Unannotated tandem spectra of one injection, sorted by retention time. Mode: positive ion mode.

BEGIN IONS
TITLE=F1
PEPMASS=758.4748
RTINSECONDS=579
123.072 32
259.113 29
331.172 80
376.196 39
389.881 27
416.862 32
437.237 38
479.258 28
507.281 47
508.240 29
543.168 33
552.312 32
580.847 30
645.349 43
685.365 44
754.508 30
755.524 33
758.473 999
END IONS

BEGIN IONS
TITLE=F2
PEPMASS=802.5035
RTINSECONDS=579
121.065 27
155.069 63
257.140 27
287.143 28
348.946 29
391.200 50
435.235 42
479.240 35
515.820 29
567.268 43
644.375 28
745.366 29
781.518 42
784.446 30
798.553 183
799.540 67
799.581 37
802.498 999
END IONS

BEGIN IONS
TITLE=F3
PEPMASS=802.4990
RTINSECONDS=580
91.065 49
167.050 39
215.084 40
234.183 40
262.104 55
271.151 75
352.201 43
391.210 43
428.277 35
507.294 35
523.267 47
551.299 37
643.645 46
669.418 43
798.542 118
800.596 39
800.677 47
802.498 999
END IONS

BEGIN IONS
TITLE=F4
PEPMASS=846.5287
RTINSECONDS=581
133.087 56
171.061 74
234.898 56
271.161 86
289.957 103
315.172 149
359.952 66
443.177 59
545.861 74
563.892 88
675.987 71
775.433 61
776.597 59
807.904 69
807.992 360
842.585 96
844.615 61
846.522 999
END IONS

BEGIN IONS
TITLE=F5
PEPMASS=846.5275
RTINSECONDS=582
140.070 109
171.059 65
177.113 116
232.090 70
234.191 70
243.941 65
275.181 85
287.176 77
299.927 90
361.030 90
451.956 102
655.932 68
713.435 68
773.447 80
807.999 501
808.985 90
842.566 208
846.530 999
END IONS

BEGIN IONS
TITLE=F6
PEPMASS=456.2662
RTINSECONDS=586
133.090 125
135.116 144
144.075 139
147.081 110
177.121 110
210.121 159
216.098 125
260.170 125
271.150 173
276.199 173
277.225 149
311.107 110
362.086 135
389.207 211
391.199 144
453.760 230
454.259 144
456.267 999
END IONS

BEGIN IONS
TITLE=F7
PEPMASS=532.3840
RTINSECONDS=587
89.058 74
121.064 78
133.084 122
147.078 56
165.090 143
177.112 54
209.115 27
233.189 201
277.217 209
278.225 26
321.236 35
403.230 193
404.232 53
515.357 644
516.357 159
532.386 999
END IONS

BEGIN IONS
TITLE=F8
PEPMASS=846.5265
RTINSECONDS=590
151.101 75
287.147 59
305.118 63
331.175 101
461.259 57
523.267 105
583.969 94
595.060 67
675.984 61
695.772 71
718.177 57
808.002 402
814.653 73
826.511 61
829.335 59
842.579 149
843.583 69
846.530 999
END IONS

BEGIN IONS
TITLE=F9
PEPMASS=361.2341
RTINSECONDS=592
124.081 112
182.969 245
214.037 55
270.979 61
351.695 95
359.255 82
359.680 68
361.233 999
END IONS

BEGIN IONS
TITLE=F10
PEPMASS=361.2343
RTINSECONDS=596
199.071 66
225.056 52
307.191 46
358.109 36
359.299 57
361.233 999
END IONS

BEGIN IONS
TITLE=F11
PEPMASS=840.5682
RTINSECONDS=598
89.059 135
95.052 36
133.084 116
147.078 54
177.108 50
209.110 45
215.088 45
233.190 210
234.192 40
277.213 115
279.212 43
419.229 39
523.262 45
677.210 47
700.084 45
823.559 65
824.533 73
840.568 999
END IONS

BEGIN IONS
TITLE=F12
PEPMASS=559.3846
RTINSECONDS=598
111.080 136
117.087 122
133.084 639
144.065 132
145.100 132
177.112 229
225.062 151
233.181 205
253.140 166
268.173 210
277.214 395
279.152 141
321.250 175
447.235 136
447.268 278
525.771 146
556.292 146
559.387 999
END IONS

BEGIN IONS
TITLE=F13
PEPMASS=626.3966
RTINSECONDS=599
121.069 20
171.058 41
200.098 21
209.131 16
210.066 20
215.089 18
216.079 16
243.112 20
259.109 32
274.122 21
278.217 20
287.145 27
361.194 19
375.214 23
391.195 52
609.378 17
623.461 29
626.393 999
END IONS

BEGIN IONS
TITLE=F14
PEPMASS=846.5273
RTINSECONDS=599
124.087 75
216.089 81
232.088 78
251.131 89
269.046 81
419.223 112
420.240 78
435.225 89
449.967 84
675.955 84
717.408 106
730.423 84
808.001 533
825.546 81
842.573 190
843.178 84
843.578 153
846.531 999
END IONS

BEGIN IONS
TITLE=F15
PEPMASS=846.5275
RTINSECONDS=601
121.069 77
148.012 92
234.952 92
235.197 120
287.144 116
447.855 61
463.240 63
479.241 138
523.286 116
583.962 70
742.763 61
759.143 81
807.997 282
808.987 81
825.573 87
842.582 267
843.571 83
846.526 999
END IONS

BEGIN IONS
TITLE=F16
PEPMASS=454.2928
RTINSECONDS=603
89.070 284
120.050 190
121.069 255
133.083 357
215.138 197
220.868 226
221.132 197
232.126 394
252.175 190
255.163 255
304.693 233
376.196 219
389.236 328
389.725 204
420.790 241
445.302 372
451.292 999
452.297 372
END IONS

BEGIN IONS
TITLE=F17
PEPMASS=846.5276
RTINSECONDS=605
171.071 84
202.076 108
239.018 86
243.112 76
246.914 62
271.150 86
287.140 115
320.921 72
392.373 72
442.877 69
507.293 69
543.958 100
551.275 65
808.003 392
842.562 179
843.598 110
844.588 76
846.527 999
END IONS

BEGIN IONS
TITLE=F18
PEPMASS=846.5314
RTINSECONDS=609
119.047 57
149.097 55
150.098 48
177.111 77
184.887 61
199.099 48
233.183 57
243.120 52
273.158 59
285.104 48
451.957 59
611.324 48
702.345 59
808.002 498
809.012 92
842.569 247
844.619 55
846.530 999
END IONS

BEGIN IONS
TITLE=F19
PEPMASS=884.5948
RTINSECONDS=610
87.046 82
89.060 157
115.074 65
133.084 61
135.103 61
150.067 68
165.076 63
210.927 54
233.166 59
233.185 56
264.941 87
277.216 82
372.233 59
550.960 63
845.534 65
867.541 56
868.572 119
884.592 999
END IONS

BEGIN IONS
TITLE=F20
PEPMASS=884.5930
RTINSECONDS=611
89.058 204
117.092 64
133.085 255
149.095 64
150.067 64
166.100 81
175.091 64
179.098 81
199.118 83
239.174 74
250.922 69
259.208 71
265.169 86
277.224 101
523.303 64
867.577 96
880.759 74
884.597 999
END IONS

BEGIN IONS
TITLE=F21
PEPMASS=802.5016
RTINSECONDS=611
87.042 38
89.060 51
115.054 42
133.082 41
257.132 51
260.111 58
271.157 40
301.167 48
304.140 38
391.216 38
463.245 97
464.893 44
567.293 47
798.544 74
799.549 64
800.562 49
800.601 47
802.499 999
END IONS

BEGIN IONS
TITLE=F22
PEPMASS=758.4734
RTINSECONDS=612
133.087 41
171.057 41
177.099 24
188.056 36
199.089 36
271.151 36
299.165 29
331.172 46
337.079 25
419.229 27
479.255 29
507.271 25
669.105 25
738.502 58
754.523 100
756.456 28
756.495 25
758.475 999
END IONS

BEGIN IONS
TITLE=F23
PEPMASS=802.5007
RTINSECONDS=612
89.057 32
117.083 35
243.128 43
273.174 42
279.215 48
287.143 60
347.162 38
390.931 34
391.198 50
478.309 38
544.596 34
567.309 41
729.401 43
763.338 55
798.546 153
799.547 85
800.523 38
802.499 999
END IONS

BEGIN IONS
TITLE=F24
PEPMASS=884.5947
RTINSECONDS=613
121.074 93
131.067 76
133.085 167
149.097 135
165.091 64
177.108 66
209.117 66
233.190 110
277.211 128
277.232 71
336.937 64
455.925 66
500.302 81
528.828 86
758.513 69
867.563 155
868.562 83
884.594 999
END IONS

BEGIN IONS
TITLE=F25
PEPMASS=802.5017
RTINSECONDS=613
183.104 68
192.992 28
214.112 28
215.088 34
232.020 25
273.119 28
277.083 28
287.143 70
303.144 39
419.219 31
431.275 39
463.250 41
480.249 43
501.302 39
647.572 35
798.551 85
799.543 134
802.501 999
END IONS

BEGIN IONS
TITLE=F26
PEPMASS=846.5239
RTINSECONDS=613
89.060 98
179.135 58
213.108 50
235.196 102
243.120 98
318.937 54
375.210 56
507.291 50
605.144 52
621.469 52
678.961 58
808.001 328
809.046 70
842.565 100
842.914 54
843.303 54
843.574 120
846.534 999
END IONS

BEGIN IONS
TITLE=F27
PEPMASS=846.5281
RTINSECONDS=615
135.121 39
234.195 41
234.874 54
245.941 54
261.129 41
287.143 44
314.893 39
331.185 39
347.161 39
419.251 40
432.943 40
481.220 44
595.332 39
611.321 40
808.004 130
842.566 157
843.574 83
846.529 999
END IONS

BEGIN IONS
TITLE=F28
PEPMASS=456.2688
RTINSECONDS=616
87.041 82
112.992 98
113.129 113
122.909 121
133.084 113
166.085 90
177.107 101
232.124 110
255.062 84
277.213 82
282.179 90
298.183 93
316.922 82
349.230 118
389.204 138
392.260 96
453.759 245
456.270 999
END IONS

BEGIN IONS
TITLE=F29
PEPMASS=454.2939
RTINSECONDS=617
89.063 390
121.060 287
133.084 792
155.077 379
204.106 539
232.132 758
233.191 436
251.083 368
279.159 517
282.171 299
363.169 448
389.717 264
410.828 253
415.251 253
434.775 241
445.785 425
451.275 999
452.318 562
END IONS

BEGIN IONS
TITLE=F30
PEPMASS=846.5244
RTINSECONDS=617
121.066 85
171.062 89
243.115 52
246.105 67
277.129 76
507.284 56
525.282 57
645.339 61
729.418 67
773.415 59
807.997 258
808.167 56
809.007 65
842.555 165
843.152 57
843.580 91
844.581 95
846.527 999
END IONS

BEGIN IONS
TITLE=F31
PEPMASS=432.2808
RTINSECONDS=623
115.036 434
128.952 415
131.003 358
132.072 415
133.090 415
158.963 999
191.107 452
218.990 547
277.211 358
279.158 584
305.154 358
314.165 434
318.198 377
361.274 471
393.209 811
415.253 886
423.274 471
432.280 792
END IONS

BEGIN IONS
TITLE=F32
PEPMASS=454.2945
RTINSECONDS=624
87.037 293
114.139 266
133.090 495
166.087 321
177.113 412
232.127 486
254.140 275
276.154 302
288.943 293
304.194 266
389.221 358
389.717 422
403.922 266
437.236 504
445.289 550
445.776 321
451.294 999
452.283 422
END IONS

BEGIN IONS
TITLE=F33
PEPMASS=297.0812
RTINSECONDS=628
127.146 69
190.996 62
209.008 206
225.041 259
227.013 76
227.169 67
228.998 234
264.997 74
266.998 564
267.990 132
269.001 65
281.049 164
282.051 173
282.179 95
283.031 999
284.029 180
285.027 148
297.079 92
END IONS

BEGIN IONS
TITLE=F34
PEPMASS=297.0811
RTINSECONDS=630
91.056 220
169.024 156
191.104 149
224.979 156
225.043 999
227.020 453
248.985 376
249.999 205
265.019 376
266.019 255
267.002 574
268.003 326
268.999 163
281.054 978
283.038 588
284.029 468
285.006 191
293.048 170
END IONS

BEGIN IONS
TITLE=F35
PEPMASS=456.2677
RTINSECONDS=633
89.060 209
113.132 129
144.077 209
182.093 108
188.092 129
203.060 90
218.921 87
226.121 181
282.271 90
348.216 115
375.386 87
389.218 111
390.219 167
413.153 129
435.896 101
445.279 191
451.288 115
456.266 999
END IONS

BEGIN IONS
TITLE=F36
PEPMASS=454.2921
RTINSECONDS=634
89.058 376
90.061 282
113.119 247
185.888 306
199.125 259
206.002 235
254.144 400
270.139 270
276.242 329
331.221 270
361.230 294
389.205 588
389.258 388
444.307 270
445.277 353
445.763 282
451.294 999
452.328 270
END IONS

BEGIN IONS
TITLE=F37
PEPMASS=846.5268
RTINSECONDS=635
129.982 56
185.947 60
229.109 69
233.179 69
234.960 65
288.151 60
311.783 76
353.224 60
419.224 67
458.712 58
734.394 60
774.421 58
807.420 65
807.997 367
825.566 109
842.577 260
843.550 105
846.536 999
END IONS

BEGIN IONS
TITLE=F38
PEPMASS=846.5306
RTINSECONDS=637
177.111 63
271.898 37
287.142 50
376.209 55
476.791 40
551.314 42
567.284 46
568.308 46
583.985 41
773.425 60
773.464 41
807.994 185
825.549 68
842.581 235
843.578 110
844.516 51
844.568 90
846.526 999
END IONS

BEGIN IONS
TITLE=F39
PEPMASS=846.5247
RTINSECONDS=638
88.047 64
135.081 83
169.077 52
177.126 46
199.089 60
243.114 59
287.151 49
293.199 57
431.934 57
507.272 49
595.324 57
713.442 59
808.001 292
809.000 67
842.580 134
843.534 62
844.477 49
846.531 999
END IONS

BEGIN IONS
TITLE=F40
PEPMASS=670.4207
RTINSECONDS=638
127.031 27
171.058 29
186.119 24
243.118 24
246.119 27
279.159 24
279.220 24
303.134 23
315.164 47
421.238 23
468.926 24
536.771 23
597.038 29
597.328 58
649.444 27
666.466 24
667.469 57
670.422 999
END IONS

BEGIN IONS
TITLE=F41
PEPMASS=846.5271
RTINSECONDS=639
133.083 80
134.082 42
171.055 45
199.093 80
233.186 53
267.068 56
271.151 56
277.215 60
375.873 45
391.197 55
463.242 44
666.754 45
773.430 77
807.989 275
842.567 76
843.581 73
844.572 51
846.531 999
END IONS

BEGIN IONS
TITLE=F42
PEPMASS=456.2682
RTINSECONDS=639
166.089 276
168.106 115
175.095 110
185.011 125
243.091 125
248.134 226
253.145 130
259.194 115
277.217 156
292.156 151
336.186 130
363.967 105
376.944 201
389.212 110
407.203 120
445.790 105
454.236 246
456.270 999
END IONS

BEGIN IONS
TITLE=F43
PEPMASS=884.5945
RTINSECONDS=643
89.061 139
133.083 62
134.090 66
164.114 52
165.089 55
177.111 75
178.117 57
211.133 59
233.192 177
259.201 52
277.216 195
564.756 54
669.413 59
696.988 55
713.449 66
867.556 73
867.586 89
884.597 999
END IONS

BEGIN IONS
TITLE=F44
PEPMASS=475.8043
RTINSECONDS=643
121.062 565
133.088 999
147.081 348
149.095 500
165.077 576
177.115 727
188.100 532
219.126 391
230.155 467
232.127 358
254.141 717
307.104 348
400.741 434
408.754 500
411.216 510
459.280 771
464.821 413
467.287 434
END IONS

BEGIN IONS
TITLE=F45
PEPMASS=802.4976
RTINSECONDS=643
178.128 25
199.200 24
215.070 24
243.119 54
276.117 35
348.162 36
391.190 41
401.262 24
463.247 64
482.042 25
578.856 23
581.357 23
732.427 24
767.990 24
781.515 29
798.533 89
799.558 47
802.501 999
END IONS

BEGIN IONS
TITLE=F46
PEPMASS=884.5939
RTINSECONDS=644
89.054 42
121.061 43
133.084 74
177.122 130
187.150 42
214.167 39
233.186 127
271.163 63
277.214 61
464.261 45
483.270 61
658.515 48
734.225 45
736.852 42
829.992 48
867.554 69
869.552 45
884.592 999
END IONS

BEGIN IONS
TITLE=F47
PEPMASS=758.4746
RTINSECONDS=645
170.089 19
199.092 46
233.187 19
243.120 32
246.103 21
247.053 20
259.121 24
331.179 20
375.192 25
419.224 22
479.253 40
523.271 27
685.370 19
737.503 40
753.992 18
754.516 74
755.529 84
758.474 999
END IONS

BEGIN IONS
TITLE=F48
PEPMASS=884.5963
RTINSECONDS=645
87.042 69
89.059 94
131.068 60
133.081 78
148.073 85
165.095 94
177.113 147
233.190 198
234.198 69
273.164 62
277.211 69
349.231 58
354.203 62
503.138 64
843.986 67
867.562 122
868.563 76
884.594 999
END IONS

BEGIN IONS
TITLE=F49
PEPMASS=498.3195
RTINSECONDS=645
133.085 327
188.108 191
199.100 149
199.133 123
234.202 217
243.148 140
265.162 174
267.182 128
277.216 123
386.857 111
431.274 166
433.729 111
435.222 119
489.289 213
489.813 183
493.300 111
495.322 999
496.332 251
END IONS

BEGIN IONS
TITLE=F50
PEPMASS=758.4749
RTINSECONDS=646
87.044 38
127.051 23
133.087 20
199.095 24
243.121 22
246.110 18
278.226 18
287.146 34
391.199 23
392.198 24
434.341 21
685.383 40
687.350 20
754.529 42
755.511 31
756.447 20
756.542 28
758.473 999
END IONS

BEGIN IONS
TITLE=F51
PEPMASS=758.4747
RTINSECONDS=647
155.073 25
171.062 22
188.064 41
232.089 30
259.121 29
287.151 27
391.189 29
419.216 19
463.250 22
479.257 22
523.279 38
524.265 20
555.409 20
625.388 20
685.377 28
754.526 67
755.522 23
758.474 999
END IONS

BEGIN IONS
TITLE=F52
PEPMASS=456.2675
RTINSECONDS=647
89.047 91
102.064 95
111.080 91
121.064 205
134.090 110
177.115 118
184.891 137
227.130 118
260.165 156
298.149 99
299.061 186
348.213 91
389.222 118
389.719 175
445.277 95
451.226 220
454.761 95
456.269 999
END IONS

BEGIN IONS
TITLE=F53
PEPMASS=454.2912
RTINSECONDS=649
89.062 356
90.060 237
113.128 296
114.135 254
133.984 271
135.090 212
144.067 279
202.947 229
209.115 229
210.119 229
232.128 313
254.140 457
263.124 296
298.156 220
386.728 237
389.724 440
451.297 999
452.301 533
END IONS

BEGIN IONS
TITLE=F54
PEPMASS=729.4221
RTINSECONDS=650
164.922 133
212.947 89
233.200 139
361.253 66
378.833 57
494.943 70
508.409 60
515.356 98
527.896 57
608.814 73
669.415 79
682.889 60
685.431 149
718.914 101
725.947 57
726.506 66
727.425 285
729.417 999
END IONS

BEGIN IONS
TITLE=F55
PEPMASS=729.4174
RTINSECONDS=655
117.092 157
177.125 73
190.913 64
206.022 79
303.144 76
365.805 82
389.227 70
400.015 91
424.988 94
536.123 64
560.797 67
589.776 67
620.465 85
636.310 70
685.480 76
686.446 76
727.423 276
729.424 999
END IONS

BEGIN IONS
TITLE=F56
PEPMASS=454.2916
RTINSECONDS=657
80.054 490
89.058 944
121.063 527
133.084 436
219.102 454
232.133 636
239.147 454
277.219 654
292.156 454
326.707 563
387.231 999
393.187 618
445.020 472
445.282 890
445.765 490
451.201 472
451.227 472
451.294 908
END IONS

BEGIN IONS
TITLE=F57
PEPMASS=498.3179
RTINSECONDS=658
89.060 333
121.074 115
133.088 214
159.069 119
199.126 143
210.114 131
233.194 123
238.151 131
243.149 127
277.207 210
304.197 115
309.191 170
427.304 155
431.753 151
487.336 202
489.809 234
495.320 999
496.327 119
END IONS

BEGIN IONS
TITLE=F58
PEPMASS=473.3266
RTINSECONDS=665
89.058 424
121.064 169
133.086 268
147.076 134
151.100 118
165.091 172
177.111 319
233.190 198
277.208 236
357.234 153
359.203 527
409.255 118
409.755 140
411.225 140
459.279 223
464.812 118
471.329 999
473.333 306
END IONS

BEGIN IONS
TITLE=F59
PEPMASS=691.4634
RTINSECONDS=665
87.047 181
89.057 416
133.082 442
157.121 241
173.129 181
175.096 362
177.112 510
184.045 194
217.122 215
221.128 181
277.214 523
303.221 295
321.239 583
322.246 241
579.298 188
603.408 181
609.782 188
691.470 999
END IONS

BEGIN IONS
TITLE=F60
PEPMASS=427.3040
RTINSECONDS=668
121.063 202
133.080 125
133.105 112
177.108 207
188.102 134
209.114 237
210.126 142
226.950 142
232.038 125
233.196 151
233.216 116
277.212 116
303.226 164
315.179 917
321.241 207
360.813 116
374.254 129
427.302 999
END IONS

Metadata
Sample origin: Citrus sinensis
Instrument: maXis 4G
Material: leaf
Extract: ethanol (100%)
Title: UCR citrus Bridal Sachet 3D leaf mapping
